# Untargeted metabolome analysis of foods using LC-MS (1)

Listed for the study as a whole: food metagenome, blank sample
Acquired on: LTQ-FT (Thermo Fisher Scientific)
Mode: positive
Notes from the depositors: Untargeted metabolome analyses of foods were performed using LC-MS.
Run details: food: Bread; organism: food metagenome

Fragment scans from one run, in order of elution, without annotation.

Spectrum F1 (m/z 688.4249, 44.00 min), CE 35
**LOW (below 10%)** 385.2192, 367.2502, 472.2502, 408.2016, 276.2094, 465.2648, 300.2596, 458.4147, 642.3853, 414.0861, 387.1202
**MID (10-30%)** 413.1127, 464.1914, 483.1981, 671.4420, 653.4429, 396.1334, 369.1123, 558.2444, 282.1125, 389.2223, 501.3575, 477.3480, 427.2165, 521.1900, 351.2710
**HIGH (30-70%)** 395.1782, 476.2197, 652.3177, 482.2167, 670.3660, 426.1486, 557.2481, 540.2238
**TOP (above 70% of base peak)** 539.2287, 500.2563

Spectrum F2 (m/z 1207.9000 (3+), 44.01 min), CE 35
**LOW (below 10%)** 1931.9352, 1973.5253, 1956.5966, 1970.8151, 1898.0129, 1424.6549, 1598.3636, 1513.8037, 1190.5376, 1946.0959, 1679.0521, 1977.7557, 1944.3141, 1158.9648, 1815.8542, 1902.4261
**MID (10-30%)** 1989.3209, 1939.8890, 1983.4342, 1967.0963, 1995.5238, 1156.8916, 1936.9513, 1988.3522, 1972.0658, 1953.1139, 1933.5325, 1961.8260
**HIGH (30-70%)** 1996.6808, 1790.6935, 1978.3954, 1963.2413, 1952.1647, 1895.1512
**TOP (above 70% of base peak)** 1982.3752, 1876.4276

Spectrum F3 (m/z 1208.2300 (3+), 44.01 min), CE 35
**LOW (below 10%)** 1536.5192, 1215.3192, 1019.6884, 1658.9491, 1405.7911, 1997.4760, 1033.5210, 1163.3035, 1018.7388, 1145.3892, 1387.8964
**MID (10-30%)** 1947.4343, 1998.6525, 1999.3416, 1992.7284, 1912.3992, 1873.6667, 1916.5917, 1970.8326, 1249.0818, 1994.3917, 1962.9045, 1387.0963, 1936.4557, 1167.8158, 1959.2386, 1975.6355, 1169.3508, 1931.2010, 1878.5199, 1948.3944, 1466.2550
**HIGH (30-70%)** 1935.5060, 1964.6058, 1953.8386
**TOP (above 70% of base peak)** 1995.2679

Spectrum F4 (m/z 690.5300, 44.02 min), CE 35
**LOW (below 10%)** 226.1128, 396.1898, 479.5115
**MID (10-30%)** 446.2332, 374.6810, 389.6562, 612.7495, 428.2757, 675.0383, 539.3729, 621.7856, 424.9252, 399.2990, 681.3538, 598.5274, 532.5019, 483.0646, 523.4076, 413.8502, 478.0413, 485.2512, 337.0429, 371.2504, 557.4277, 276.2292, 441.7078
**HIGH (30-70%)** 629.5039, 465.1204, 616.1239, 624.6646, 607.1526, 502.2023
**TOP (above 70% of base peak)** 673.3232, 680.6727, 540.1260, 672.3425

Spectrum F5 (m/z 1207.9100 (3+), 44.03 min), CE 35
**LOW (below 10%)** 1989.6505, 1872.7097, 1983.4572, 1966.7274, 1900.8523, 1897.8943, 1956.6212, 1968.6321, 1190.5200, 1939.3453, 1990.3835, 1942.2365, 1151.6938, 1189.8062, 447.6224
**MID (10-30%)** 1980.8488, 1957.3597, 1969.4557, 1945.3049, 1933.3611, 1943.3849, 1977.8499, 1951.7943
**TOP (above 70% of base peak)** 1988.0499, 1961.5017

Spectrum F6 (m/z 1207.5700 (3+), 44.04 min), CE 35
**LOW (below 10%)** 1929.4244, 1901.7106, 1946.9010, 1958.2043, 1908.5750, 1328.8688, 1893.6195, 1960.6981, 1932.9425, 1980.9796, 1988.9457, 1141.8181, 1990.0090, 1797.5638, 1965.1384, 1959.0687, 1987.6672, 1956.7064, 1967.2518, 1890.6506, 1972.9357, 1835.7482, 1963.5470, 1923.8982, 1274.0165, 1188.4238
**MID (10-30%)** 1996.0934, 1930.6976, 1863.9413, 1949.7351, 1965.9333, 1850.9913
**HIGH (30-70%)** 1977.6583
**TOP (above 70% of base peak)** 1940.7654

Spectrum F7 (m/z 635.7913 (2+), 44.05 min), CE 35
**LOW (below 10%)** 732.1407, 626.4040, 623.2092, 590.5742, 860.2587, 600.3663, 802.9739, 795.7646, 791.5052, 617.3506, 842.5925, 619.5172, 340.8497, 618.2007, 537.6871, 586.4128, 852.0861, 1066.5428, 776.3872, 752.9573, 559.7601, 866.2839, 498.4387, 403.2712, 798.6432, 1114.9154, 677.1860, 647.5281, 832.8751, 909.8514
**MID (10-30%)** 591.3098, 680.3510, 613.5441, 737.5506
**HIGH (30-70%)** 517.2144
**TOP (above 70% of base peak)** 754.3389

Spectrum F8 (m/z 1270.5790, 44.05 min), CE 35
**LOW (below 10%)** 736.2360, 995.5747, 825.4811, 885.4966, 938.6431, 868.0116, 726.2520, 620.3967, 882.4724, 476.3514, 572.9396, 717.3962, 499.4930, 1254.2931, 665.1135, 648.1115, 619.4501, 574.2242, 1150.5920, 807.1874, 1256.8953, 1049.3881
**MID (10-30%)** 832.3392, 979.5109, 1030.5858, 1038.5623, 737.1799, 977.5129, 1253.6362, 751.3590
**HIGH (30-70%)** 517.3613, 754.3087, 680.4104, 1252.3934, 1048.5153
**TOP (above 70% of base peak)** 1066.4562

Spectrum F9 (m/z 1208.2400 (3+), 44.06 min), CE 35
**LOW (below 10%)** 1911.0824, 1946.5997, 1923.7074, 1956.7184, 1190.6410, 1934.2274, 1988.6208, 1974.1975, 1944.9221, 1940.7596, 1969.6823, 1900.3998, 1088.3394, 1989.7697, 1871.9303, 1991.0839, 1019.1782, 1996.3046, 1995.4309, 1927.6100
**MID (10-30%)** 1994.2562, 1960.9657, 1882.3245, 1925.7415
**TOP (above 70% of base peak)** 1952.5221

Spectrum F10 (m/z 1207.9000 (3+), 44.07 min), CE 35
**LOW (below 10%)** 1912.7885, 1956.8944, 1879.9061, 1730.0433, 1943.0709, 1888.2321, 1972.2543, 1973.1849, 1994.0092, 1937.8484, 1055.5015, 1999.7263, 1986.1984, 1910.8817, 1286.6069, 1933.6780, 1593.9946, 1996.5087, 1173.4149, 1892.0466
**MID (10-30%)** 1954.7917, 1960.2911, 1995.7849, 1793.0477, 1992.7684, 1989.0941, 1974.3043, 1948.8754, 1924.3402
**HIGH (30-70%)** 1982.7728, 1912.0378, 1928.1564
**TOP (above 70% of base peak)** 1944.0812

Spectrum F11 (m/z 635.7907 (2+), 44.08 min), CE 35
**MID (10-30%)** 747.5944, 894.9742, 815.6500, 718.7348, 620.3386, 588.0368, 520.2874, 360.3978, 690.4612, 732.3306, 393.3483, 517.6527, 617.4064, 573.8605, 678.6063, 607.4011, 539.5775, 764.1657, 503.9524, 271.2733, 753.9500, 462.9537, 680.3633, 366.2047, 687.5908, 821.5615, 906.6572, 754.7049
**HIGH (30-70%)** 622.8699, 608.2786, 596.4457, 831.1575, 795.7792, 848.6116, 737.1085
**TOP (above 70% of base peak)** 626.0121

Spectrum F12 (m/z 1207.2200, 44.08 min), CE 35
**LOW (below 10%)** 1042.4823, 851.4489
**MID (10-30%)** 1124.7462, 1048.0549, 957.9529, 795.5214, 956.1750, 397.2305, 829.8461, 1110.5708, 805.5833, 669.8640, 436.3898, 867.3135
**HIGH (30-70%)** 1187.2181, 1146.6096, 896.2548
**TOP (above 70% of base peak)** 1193.1323, 902.1287

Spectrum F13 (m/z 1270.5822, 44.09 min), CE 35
**LOW (below 10%)** 977.5660, 1031.4297, 832.4478, 995.4838, 639.4120, 622.3805, 724.7361, 906.4716, 1234.6265, 814.3506, 1170.9103, 1038.3757, 882.5891, 978.8058, 851.2941, 1155.6454, 864.3473, 719.4247, 620.0892, 936.0425, 949.2091, 411.2803, 717.4533, 700.4149, 1231.2401, 704.4816, 499.0212
**MID (10-30%)** 1048.5165, 680.3488, 1252.5432, 979.5780, 574.1378, 1253.4907
**HIGH (30-70%)** 517.3040, 754.3301
**TOP (above 70% of base peak)** 1066.3662

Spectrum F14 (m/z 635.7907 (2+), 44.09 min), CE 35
**MID (10-30%)** 894.1390, 690.2874, 565.4805, 376.4330, 522.2338, 755.5728, 845.0517, 936.7098, 340.3693, 916.4008, 596.0824, 780.6087, 244.2120, 1240.1859, 644.8101, 680.6172, 550.6154, 1066.4705, 592.4667, 618.1902, 507.1418, 339.0651
**HIGH (30-70%)** 622.5052, 766.4238, 854.7856, 611.5526, 616.3769, 564.6429, 559.8972, 619.0540, 553.4849, 794.5405, 691.1990, 607.8132
**TOP (above 70% of base peak)** 511.8170, 620.3679

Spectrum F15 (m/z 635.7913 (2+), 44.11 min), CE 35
**MID (10-30%)** 484.8551, 680.6218, 537.2570, 818.5927, 493.7961, 364.8996, 746.1854, 707.8464, 626.0746, 950.5622, 475.6263, 488.5758, 549.5121, 758.1257, 526.6861, 539.4255, 340.1118
**HIGH (30-70%)** 618.5757, 626.9958, 614.4886, 620.8692, 615.3895, 812.1339, 580.1223, 760.5540, 756.0443, 480.4019, 503.2902, 617.1769, 687.6862, 754.5778, 565.8864, 390.1397, 704.1595, 623.5174
**TOP (above 70% of base peak)** 689.7158

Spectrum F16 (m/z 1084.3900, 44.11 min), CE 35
**MID (10-30%)** 888.5354, 913.0278, 433.3256, 872.9830, 414.2802, 714.3197, 481.4354, 987.5566, 882.1294, 953.4698
**HIGH (30-70%)** 1039.6228, 1066.5613, 976.4283, 768.5844, 1028.4697, 1054.5537, 824.4907, 693.9595
**TOP (above 70% of base peak)** 1012.2233, 1005.3395, 1049.4456

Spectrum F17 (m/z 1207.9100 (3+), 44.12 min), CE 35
**LOW (below 10%)** 1947.4797, 1938.6047, 1956.2716, 1868.2450, 1979.5206, 1989.9850, 1195.1995, 1999.7228, 1469.9191, 1949.9169, 1958.3005, 1951.3492, 1980.3510, 1921.9486, 1963.2084, 1933.4974, 1851.5509, 1063.1722, 1919.3724, 1126.9011, 1986.1705, 1166.1039, 1988.4728, 1978.6097, 1135.3718, 1916.3177, 1942.3636
**MID (10-30%)** 1850.7501, 1983.1134, 1944.3527, 1904.2629
**HIGH (30-70%)** 1973.0604
**TOP (above 70% of base peak)** 1996.7711, 1997.5125

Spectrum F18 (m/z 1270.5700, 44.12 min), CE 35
**LOW (below 10%)** 680.2632, 995.6741, 882.3134, 920.6516, 938.5278, 463.1346, 665.1776, 736.3383, 689.2495, 1234.4784, 951.3958, 1049.4163, 751.4860, 556.0077, 1120.7642, 719.4250, 1031.6804, 559.1729, 780.2529, 961.3197, 626.1962, 513.2546, 418.3318, 948.3870, 604.5676, 547.3204, 1030.3064
**MID (10-30%)** 1048.4528, 754.4392, 979.3593, 977.4905, 1252.3755, 832.2830, 1253.3354
**HIGH (30-70%)** 517.3477
**TOP (above 70% of base peak)** 1066.4082

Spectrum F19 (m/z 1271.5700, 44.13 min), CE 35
**LOW (below 10%)** 1050.5688, 1234.7245, 604.3165, 755.3458, 574.0997, 1031.4454, 665.4258, 547.4547, 751.4482, 738.3188, 737.2293, 938.4739, 476.2485, 980.4999, 953.7224, 832.2505, 823.4620, 866.2729, 1155.7117, 1139.2053
**MID (10-30%)** 754.2317, 1049.6296, 518.3383, 979.2371, 1252.4539, 1253.5105, 995.4625, 1038.4314, 977.6108, 736.3654, 882.4666
**HIGH (30-70%)** 1067.5398, 1048.4875, 680.3868
**TOP (above 70% of base peak)** 1066.4619, 517.2952

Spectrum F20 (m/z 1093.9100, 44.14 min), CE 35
**LOW (below 10%)** 1046.5088, 718.3407, 995.8015, 895.5419, 677.6088, 490.4897, 1075.4467, 1029.5631, 912.4240, 1083.0371, 715.7750, 877.7581, 844.7131, 980.7786, 1059.9495, 1032.6050, 947.3008, 1020.1051, 412.0591, 581.6966
**MID (10-30%)** 1070.2190, 1065.5062, 810.2365, 1054.2913, 928.4408, 607.4929, 453.1663
**HIGH (30-70%)** 1076.2843, 636.2863, 730.6488
**TOP (above 70% of base peak)** 1057.3596

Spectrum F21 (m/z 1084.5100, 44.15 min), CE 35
**LOW (below 10%)** 1023.3369, 593.4637
**MID (10-30%)** 1062.1846, 365.2268, 731.5468, 1066.4242, 1051.4929, 1006.3127, 819.7209, 980.4894, 921.4568, 1068.2134, 688.8641
**HIGH (30-70%)** 1018.1693, 869.5391, 985.7878, 1041.8055
**TOP (above 70% of base peak)** 1067.4333

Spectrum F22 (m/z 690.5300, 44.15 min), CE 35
**MID (10-30%)** 678.0061, 672.6342, 426.3408, 681.9223, 676.1563, 618.0561, 680.0322, 629.8878, 567.2663, 456.3680, 640.2032, 298.0561, 478.3710, 555.2556, 649.0323, 413.0020, 464.2059, 662.0175, 652.3539, 663.5767, 500.3829, 677.1077, 387.2067, 637.1238, 327.3770, 664.4926, 496.4432
**HIGH (30-70%)** 668.6947, 506.2270, 654.3193, 340.9507, 559.4482, 681.2014
**TOP (above 70% of base peak)** 541.1357, 671.9771, 454.3560

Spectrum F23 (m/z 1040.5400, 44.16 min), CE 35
**MID (10-30%)** 795.6406, 821.6298, 440.2117, 1023.5546, 754.0530
**HIGH (30-70%)** 960.0836, 814.5682, 564.3518, 996.9221, 1005.5933, 872.3822, 354.0816, 998.7468
**TOP (above 70% of base peak)** 579.3358, 701.3215

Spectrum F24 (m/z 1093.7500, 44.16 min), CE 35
**LOW (below 10%)** 1044.8901, 708.4798, 1077.3253
**MID (10-30%)** 969.1327, 443.1468, 782.7162, 951.6630, 1059.3687, 714.6183, 433.1320, 996.7437, 1082.3936
**HIGH (30-70%)** 898.6892, 1075.8997, 1019.7468, 840.0537, 1054.4924, 635.5968
**TOP (above 70% of base peak)** 1050.9027, 856.2067

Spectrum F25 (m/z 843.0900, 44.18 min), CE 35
**LOW (below 10%)** 776.8085, 625.3908, 621.4689, 711.1614, 825.2614, 584.2318, 834.6210, 799.5480, 699.6591, 707.1693, 479.9783, 410.3572
**MID (10-30%)** 797.0968, 831.2585, 773.2471, 600.5634, 536.1637, 767.5931, 597.1183, 633.4054, 670.6441, 636.1828, 821.4973, 485.3726, 798.0923, 782.7774, 814.4596, 327.0274
**HIGH (30-70%)** 827.8290, 823.9719, 827.0731, 631.0662
**TOP (above 70% of base peak)** 829.0131

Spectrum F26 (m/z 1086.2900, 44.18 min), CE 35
**MID (10-30%)** 1040.6829, 940.0002, 1041.7830, 1034.3116, 634.6125, 731.5176, 852.7913, 747.7371, 878.9104
**HIGH (30-70%)** 524.6498, 841.1056, 1054.5718, 540.4041, 648.2675, 932.5038, 958.6644, 1016.6207, 1068.0454, 752.2222
**TOP (above 70% of base peak)** 516.0760, 1068.7443

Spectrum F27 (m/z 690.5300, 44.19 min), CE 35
**LOW (below 10%)** 676.6388, 466.3631, 542.2102, 453.1622, 638.2184, 584.9142, 397.3062, 564.5284, 226.2790, 459.4227, 654.3999, 531.3118, 532.5522, 415.1607
**MID (10-30%)** 672.3493, 602.3456, 577.3109, 622.6649, 376.3088, 510.3931, 643.2717, 601.7131, 563.2280, 431.0753, 528.1999, 559.3295, 446.3073, 667.1685, 455.4213
**HIGH (30-70%)** 666.1483, 673.5574, 467.9540, 337.3155, 662.0840
**TOP (above 70% of base peak)** 680.9173, 674.8183

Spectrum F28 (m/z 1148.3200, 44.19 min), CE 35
**LOW (below 10%)** 711.7048, 910.3691, 1060.3441, 1130.5934, 826.7068, 1113.9099, 1032.6348, 816.5361, 903.2606, 1139.7297, 1104.3896
**MID (10-30%)** 1033.9431, 947.2817, 937.9319, 606.5078, 1065.5825, 1035.2366, 1091.7667, 614.5118, 907.3636, 1000.5579, 1103.5247
**HIGH (30-70%)** 1076.8649, 1099.6494, 769.8437
**TOP (above 70% of base peak)** 1119.3192

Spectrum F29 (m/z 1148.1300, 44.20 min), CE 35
**LOW (below 10%)** 1002.6440, 661.6531, 1043.4421, 769.3942, 922.6246, 805.7849, 573.5571, 1057.7687, 1110.5129, 1135.6282, 1132.5117
**MID (10-30%)** 1098.2089, 1074.5237, 864.5537, 1024.9099, 1082.6526, 889.2683, 1130.6219, 958.5745, 983.6082, 676.3243, 1056.8186, 1019.7271
**HIGH (30-70%)** 1102.7852, 964.5702, 1041.0862, 1093.5985, 1133.5408, 1126.2805, 826.5565, 1120.4952, 1046.9597, 1062.3540, 973.7510, 794.4642
**TOP (above 70% of base peak)** 1118.9241

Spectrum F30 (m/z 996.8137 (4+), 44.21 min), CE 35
**LOW (below 10%)** 1982.0057, 1975.4475, 843.0363, 834.6211, 1200.1304, 1938.1393, 635.3130, 1105.1318, 1348.2070, 898.7172, 978.0416, 942.1178, 1954.5096, 946.7802, 1684.8668, 902.7384, 968.9447, 1101.9651, 984.3806, 1177.9583, 1933.1815, 1188.6338
**MID (10-30%)** 1921.3337, 1923.6085, 1996.7994, 767.4252, 1977.6222, 653.3859, 1948.4690, 1876.6893, 1032.6685
**HIGH (30-70%)** 1944.7758, 1150.3074, 1994.4703, 1983.0178
**TOP (above 70% of base peak)** 1111.3123

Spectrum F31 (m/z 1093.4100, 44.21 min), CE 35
**MID (10-30%)** 809.5878, 1084.4131, 912.1945, 859.4285, 1049.7787, 987.1277
**HIGH (30-70%)** 448.3798, 970.7520, 1081.5679, 632.7053, 910.9917, 1056.9314, 1026.8396, 1065.6245, 1075.7839, 541.3788, 848.4647
**TOP (above 70% of base peak)** 1063.9242, 677.9335, 764.3779

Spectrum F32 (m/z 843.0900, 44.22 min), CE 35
**MID (10-30%)** 241.2343, 808.4096, 491.0890, 655.0917, 654.3868
**HIGH (30-70%)** 824.8099, 373.0739, 791.5503, 823.6852, 617.6088, 792.7402, 827.8454, 755.0039, 669.5435
**TOP (above 70% of base peak)** 786.3937, 818.2559

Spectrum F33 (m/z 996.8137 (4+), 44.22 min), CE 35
**LOW (below 10%)** 974.1953, 1852.1627, 1279.5618, 886.9705, 766.6954, 970.4790, 1986.9723, 1278.7996, 1831.4716, 1954.7999, 969.7603, 1964.4392, 790.8828, 1815.9679, 1654.6218, 1997.5159
**MID (10-30%)** 1917.9045, 1983.6149, 1943.7103, 898.4205, 1988.9288, 1058.0813, 1911.0002, 1299.3790, 1991.9431, 980.4510
**HIGH (30-70%)** 1996.7673, 1981.1930, 1957.1097, 1960.7240, 1956.0730, 1963.7474
**TOP (above 70% of base peak)** 1952.6921, 1959.9314, 1929.7985, 1947.2645

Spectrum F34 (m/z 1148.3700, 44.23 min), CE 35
**LOW (below 10%)** 1096.2178, 901.6569, 788.3323, 1135.5096, 1036.4064
**MID (10-30%)** 1127.2560, 1097.2605, 770.4058, 699.5413, 1130.4961, 1033.7798, 922.2059, 794.0398, 1038.2203, 961.8789, 649.1987, 1120.4189, 784.6729, 1113.6683
**HIGH (30-70%)** 1107.9587, 1112.8142, 514.4852, 1085.2208
**TOP (above 70% of base peak)** 1099.0164

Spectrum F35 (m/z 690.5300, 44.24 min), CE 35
**MID (10-30%)** 409.2812, 668.3134, 351.3582, 585.1865, 465.0095, 645.3377, 654.5430, 680.9639, 661.9557, 374.9640, 582.9427, 427.0073, 600.1950, 355.1028, 682.3462, 426.0029, 575.3240, 676.4227, 540.1688, 525.5196, 637.3041
**HIGH (30-70%)** 631.5189, 546.1823, 675.0657, 506.4791, 630.4335, 679.7327, 667.0096, 636.6866, 629.7169, 501.2502, 669.0007
**TOP (above 70% of base peak)** 672.2968, 454.3473, 541.4826, 678.0189

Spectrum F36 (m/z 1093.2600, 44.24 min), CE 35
**MID (10-30%)** 818.6772, 824.5261, 473.3102, 1022.3450, 494.3548
**HIGH (30-70%)** 412.1523, 525.5176, 665.8130, 628.3390, 453.0927, 547.4835, 1018.4874, 688.3145, 956.5520, 833.6221, 768.7168, 1076.4705, 624.5436, 663.5143, 1059.9041, 953.6735, 677.7288
**TOP (above 70% of base peak)** 923.0955, 1007.3591, 598.6182, 720.4910, 1055.1608, 825.6166, 441.3753

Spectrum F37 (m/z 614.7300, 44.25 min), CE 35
**MID (10-30%)** 602.1980, 525.3640, 500.4236, 466.2211, 514.7126, 450.1917, 378.1008, 601.2160, 428.1896, 569.1882, 504.4049, 323.1616, 556.8123, 568.0770, 558.8828, 548.9644, 455.4689, 585.7750, 488.2140, 419.2874, 370.0960, 495.8895
**HIGH (30-70%)** 576.6309, 545.4540, 596.2661, 520.5389, 532.3027, 448.9096, 603.3052, 598.3619, 572.2976, 494.3972, 474.4979
**TOP (above 70% of base peak)** 605.4051, 600.2431, 597.0328

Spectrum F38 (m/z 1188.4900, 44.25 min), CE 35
**LOW (below 10%)** 977.8263, 814.3584, 806.6411, 1152.3430
**MID (10-30%)** 999.7095, 1091.9474, 1170.1764, 733.9791, 1042.9791, 1169.2363, 568.4011, 826.9551, 606.4595, 1024.4263, 871.8154
**HIGH (30-70%)** 837.9169, 1148.3689, 1114.5435, 789.9304, 1160.9438, 1125.0901, 1094.6553
**TOP (above 70% of base peak)** 1175.6335

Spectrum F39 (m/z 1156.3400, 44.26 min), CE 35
**LOW (below 10%)** 1071.9951, 1112.2355
**MID (10-30%)** 942.6805, 846.5336, 1040.5619, 1026.5830, 817.3998, 453.3378, 686.5616, 1110.9176
**HIGH (30-70%)** 812.2930, 931.2340, 1049.3025, 940.2802
**TOP (above 70% of base peak)** 1138.3870, 1071.2292, 1037.2335, 587.3202, 849.6896

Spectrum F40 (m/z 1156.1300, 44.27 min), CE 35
**MID (10-30%)** 760.8208, 1137.2694, 890.6226, 1138.4187, 844.5406, 1139.8119, 1019.8301, 693.5930, 522.2554, 978.2863, 637.5455, 1015.5283, 717.2467, 866.3274, 811.3363, 654.7722, 1141.9160, 837.7913, 1052.1084, 846.1237, 743.7021, 703.3627, 797.3378, 934.8728, 1033.4592, 1090.4894, 647.2338, 635.4751
**HIGH (30-70%)** 830.2933, 1104.1494, 967.0841, 1092.2863, 960.9141, 924.3888, 1129.9847
**TOP (above 70% of base peak)** 1134.9454
